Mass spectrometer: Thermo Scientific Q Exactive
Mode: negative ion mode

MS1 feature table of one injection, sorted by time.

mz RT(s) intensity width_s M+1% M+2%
292.924 979 9.4e4 36 - -
95.010 979 7.7e4 21 - -
396.854 979 5.1e4 45 - -
96.985 980 4.6e4 6 - -
78.936 982 8.5e4 17 - -
412.882 982 6.2e4 35 - -
94.951 983 8.7e4 16 - -
158.925 983 5.2e4 39 - -
154.940 983 3.8e4 20 - -
98.974 984 1.4e5 58 - -
97.000 985 2.4e5 4 - -
272.924 985 3.8e4 36 - -
94.951 986 8.4e4 5 - -
80.963 986 5.4e4 57 - -
176.936 987 3.4e5 42 - -
178.884 987 1.3e5 40 - -
236.903 989 2.0e5 37 - -
356.862 989 7.8e4 41 - -
98.956 989 5.4e4 36 - -
234.914 989 3.9e5 41 - -
97.000 989 2.5e5 6 - -
95.010 989 9.6e4 10 - -
78.981 989 8.5e4 11 - -
194.937 989 6.2e4 38 - -
141.071 989 5.8e4 11 - -
278.950 989 5.1e4 35 - -
156.936 989 4.3e4 42 - -
374.847 989 4.0e4 31 - -
130.135 989 4.0e4 11 - -
408.879 989 3.9e4 23 - -
314.880 990 2.2e5 36 - -
274.872 991 3.3e5 38 - -
358.887 991 4.8e4 39 - -
78.936 992 8.0e4 22 - -
96.939 992 2.4e5 3 - -
95.976 993 8.9e4 41 - -
278.921 993 3.9e4 37 - -
246.950 993 3.8e4 44 - -
275.872 993 5.8e4 38 - -
197.895 994 1.3e5 39 - -
174.937 994 7.3e4 33 - -
270.925 994 5.7e4 31 - -
235.913 994 3.8e4 36 - -
175.946 995 6.0e4 44 - -
122.025 995 5.0e4 28 - -
252.924 998 4.2e5 41 - -
95.010 998 1.1e5 6 - -
78.981 998 7.9e4 9 - -
97.000 998 2.3e5 8 - -
141.071 998 5.8e4 9 - -
253.924 998 4.2e4 40 - -
155.063 998 4.0e4 19 - -
352.850 999 9.7e4 36 - -
95.010 999 9.7e4 10 - -
273.883 1000 1.7e5 28 11 -
330.902 1001 1.5e5 39 - -
350.861 1001 1.2e5 24 - -
348.912 1001 8.0e4 38 - -
274.880 1001 5.6e4 24 - -
200.943 1001 5.5e4 44 - -
314.930 1001 5.4e4 24 - -
86.000 1002 2.3e5 113 - -
192.911 1002 1.5e5 47 - -
198.983 1002 7.3e4 46 - -
176.944 1002 4.5e4 41 - -
312.891 1003 1.3e5 39 - -
196.902 1003 7.0e4 23 - -
196.904 1004 5.4e4 23 - -
141.071 1005 4.9e4 6 - -
351.860 1005 4.0e4 24 - -
155.064 1005 3.7e4 5 - -
270.889 1006 4.4e4 31 - -
96.939 1006 2.1e5 8 - -
180.041 1007 4.1e4 201 - -
168.980 1008 4.3e4 50 - -
94.951 1009 1.2e5 23 - -
154.940 1009 4.9e4 29 - -
313.931 1009 7.0e4 6 - -
157.053 1009 4.3e4 5 - -
97.000 1010 1.9e5 4 - -
156.998 1010 1.4e5 28 - -
109.041 1010 1.1e5 36 - -
156.005 1010 9.7e4 69 - -
91.030 1010 5.0e4 5 - -
146.966 1011 3.4e5 5 - -
156.001 1011 2.3e5 80 - -
192.957 1011 1.4e5 4 - -
82.030 1011 7.6e4 72 - -
107.036 1011 7.6e4 4 - -
132.057 1011 5.4e4 3 - -
92.025 1011 4.8e4 4 - -
120.057 1011 4.7e4 26 - -
131.036 1011 4.1e4 2 - -
121.014 1013 6.9e4 56 - -
95.980 1013 3.9e5 205 - -
96.977 1013 2.6e5 187 - -
157.053 1013 2.6e5 4 - -
97.000 1013 1.9e5 5 - -
78.981 1013 6.5e4 9 - -
365.051 1013 5.7e4 25 - -
